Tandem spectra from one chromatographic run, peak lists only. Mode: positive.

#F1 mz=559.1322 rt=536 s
559.132 100
358.068 3
357.066 10
356.069 3
302.062 2
301.059 5
300.061 2
299.062 5
287.008 4
285.010 3
227.039 3
225.059 5
224.067 3
223.063 4

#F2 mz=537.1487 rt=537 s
371.099 20
357.068 21
356.072 36
355.069 100
300.064 20
299.062 50
287.005 12
286.009 19
285.009 59
281.051 13
266.996 15
225.043 40
224.063 17
223.064 63

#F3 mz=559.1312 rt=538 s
559.132 100
358.066 2
357.067 9
356.070 4
355.069 3
301.061 6
300.060 4
299.059 3
287.006 3
285.009 4
227.042 3
225.044 6
224.063 3
223.065 7

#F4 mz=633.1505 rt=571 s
633.150 100
373.098 4
361.027 5
358.070 6
357.068 19
356.071 9
355.071 9
301.060 6
300.063 5
299.062 7
287.006 4
285.011 4
225.058 6
223.064 10

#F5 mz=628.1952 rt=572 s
429.090 10
371.102 22
359.029 22
357.068 21
356.071 36
355.070 100
300.063 14
299.062 48
297.083 9
285.010 31
281.051 14
225.044 22
224.065 11
223.064 52

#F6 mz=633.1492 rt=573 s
633.150 100
361.027 3
358.072 4
357.069 14
356.070 7
355.071 8
301.059 9
300.063 4
299.062 7
287.008 5
285.012 5
225.061 5
224.063 4
223.065 9

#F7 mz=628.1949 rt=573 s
372.102 10
371.100 26
359.029 23
357.068 21
356.071 36
355.071 100
300.062 12
299.062 57
285.008 36
281.052 17
266.999 11
225.044 30
224.064 12
223.064 63

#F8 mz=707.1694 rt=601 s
707.169 100
431.088 4
361.025 5
360.027 3
359.026 3
357.071 7
356.070 6
355.070 6
301.060 3
299.061 4
287.011 3
285.008 3
225.059 2
223.064 4

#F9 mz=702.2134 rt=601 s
429.089 27
372.104 10
371.101 34
360.030 11
359.029 36
357.068 19
356.071 29
355.071 100
299.062 44
297.080 11
285.011 22
281.051 14
225.043 16
223.063 46

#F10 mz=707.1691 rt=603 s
707.168 100
431.085 2
373.092 2
361.025 5
359.029 3
358.070 3
357.067 9
356.070 5
355.070 6
301.057 3
300.064 3
299.061 4
225.061 3
223.063 4

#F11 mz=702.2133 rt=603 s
429.090 24
371.101 23
360.028 15
359.029 42
357.067 20
356.071 35
355.070 100
300.066 14
299.061 46
297.081 13
285.010 28
281.051 14
225.046 12
223.064 46

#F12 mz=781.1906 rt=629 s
781.188 100
373.092 5
372.103 4
371.098 4
361.026 4
360.029 4
359.033 5
357.070 9
356.069 11
355.070 12
301.059 5
299.062 6
285.010 6
223.064 8

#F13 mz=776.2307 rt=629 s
445.123 9
429.090 20
371.102 29
359.028 38
357.070 17
356.069 29
355.070 100
341.019 11
300.061 9
299.062 34
297.082 11
285.010 16
281.051 12
223.063 28

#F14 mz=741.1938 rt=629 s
415.039 28
360.028 19
359.029 51
355.069 21
344.977 20
341.016 17
300.061 21
299.062 100
281.053 26
239.096 28
225.043 17
221.084 18
167.056 25
149.044 37

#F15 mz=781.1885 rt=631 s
781.188 100
373.100 5
372.103 4
361.029 5
359.030 6
358.071 4
357.069 17
356.071 10
355.070 18
301.062 5
300.062 5
299.063 8
285.012 5
223.063 7

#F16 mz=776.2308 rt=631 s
429.089 27
372.101 15
371.101 32
360.029 13
359.029 40
357.070 22
356.073 33
355.071 100
299.062 52
297.082 16
285.009 26
281.051 13
225.044 12
223.064 37

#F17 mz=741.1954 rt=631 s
415.034 34
361.029 21
360.032 17
359.027 52
355.071 27
344.975 31
301.058 18
300.061 32
299.061 100
281.050 33
239.094 36
225.043 22
167.055 37
149.045 40

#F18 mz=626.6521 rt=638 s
625.039 12
624.034 81
623.032 100
622.025 3
559.024 6
542.007 5
541.009 11
540.007 5
478.993 6
456.984 5
416.973 3
393.967 4
289.938 3
190.901 10

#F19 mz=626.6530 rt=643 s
625.038 20
624.035 83
623.033 100
559.024 4
542.013 7
541.007 13
479.995 5
478.992 5
477.994 4
415.973 7
190.900 9

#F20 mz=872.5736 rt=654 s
872.575 100
870.607 4
417.238 4
284.811 4
190.904 6

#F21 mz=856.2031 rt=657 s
856.208 100
431.087 6
373.099 8
371.103 8
361.025 8
359.028 7
358.069 10
357.068 17
356.070 18
355.071 17
301.062 6
299.062 8
225.058 6
223.064 7

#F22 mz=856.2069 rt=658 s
856.207 100
431.091 10
373.100 7
372.101 10
361.030 7
359.062 8
357.071 38
356.075 17
355.071 29
301.048 7
299.064 12
285.015 8
223.064 8
190.902 24

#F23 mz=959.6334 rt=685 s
959.638 100
957.163 6
591.368 5
417.243 5

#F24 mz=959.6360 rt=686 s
959.642 100
823.538 4

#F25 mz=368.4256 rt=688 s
368.429 33
168.099 9
166.083 5
165.079 100
164.105 5
137.055 3
136.074 3
133.088 5

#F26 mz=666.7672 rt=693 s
666.773 100
663.457 5
651.773 6
651.426 7

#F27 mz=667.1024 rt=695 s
667.104 100
665.426 3
652.117 5
651.762 4
365.726 4

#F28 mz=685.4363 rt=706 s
685.436 100

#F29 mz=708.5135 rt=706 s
705.465 5
686.788 3
665.465 14
664.460 38
663.454 93
609.404 11
608.392 41
607.392 100
553.339 6
552.330 36
551.330 91
496.266 19
495.267 69
439.205 10

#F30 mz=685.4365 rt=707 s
685.436 100

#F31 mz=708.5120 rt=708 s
705.802 7
665.462 6
664.456 42
663.453 82
609.401 14
608.392 36
607.390 89
553.334 6
552.332 28
551.330 100
496.271 22
495.268 73
440.208 6
439.203 16

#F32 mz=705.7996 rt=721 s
705.800 100
691.128 6
690.810 7
690.469 5
690.128 7
608.380 6
607.401 6
551.325 7
495.267 10
481.305 5
452.288 5
423.259 5

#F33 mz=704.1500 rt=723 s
690.795 47
690.463 81
690.125 100
649.414 44

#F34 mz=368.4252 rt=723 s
368.423 25
168.103 10
166.083 7
165.079 100
164.105 6
137.050 4
133.088 9

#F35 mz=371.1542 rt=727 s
369.425 5
368.426 13
168.101 8
166.082 10
165.079 100
164.107 5
133.088 7

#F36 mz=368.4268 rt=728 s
368.426 26
168.104 7
166.084 4
165.079 100
164.107 3
133.089 11

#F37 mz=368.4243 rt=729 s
368.426 46
168.104 9
166.083 4
165.078 100
164.108 8
135.066 4
133.088 8

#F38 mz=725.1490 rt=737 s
725.147 100
709.805 6
709.478 6
687.449 5
686.436 17
685.431 30
452.290 5

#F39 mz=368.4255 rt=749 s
368.426 47
168.102 9
166.082 7
165.079 100
164.102 5
133.089 11

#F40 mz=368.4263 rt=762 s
368.426 41
168.101 10
165.079 100
164.107 5
133.088 8

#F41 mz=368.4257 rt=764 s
368.426 36
168.102 6
165.079 100
164.106 6

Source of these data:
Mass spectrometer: maXis
Run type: blank
Method: C18 RP-UHPLC, positive polarity, maXis Impact
Data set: GFOP - Food - Plate18 fermentedLQ
Tags: Global FoodOmics, GFOP, food, fermented, liquid, beverage
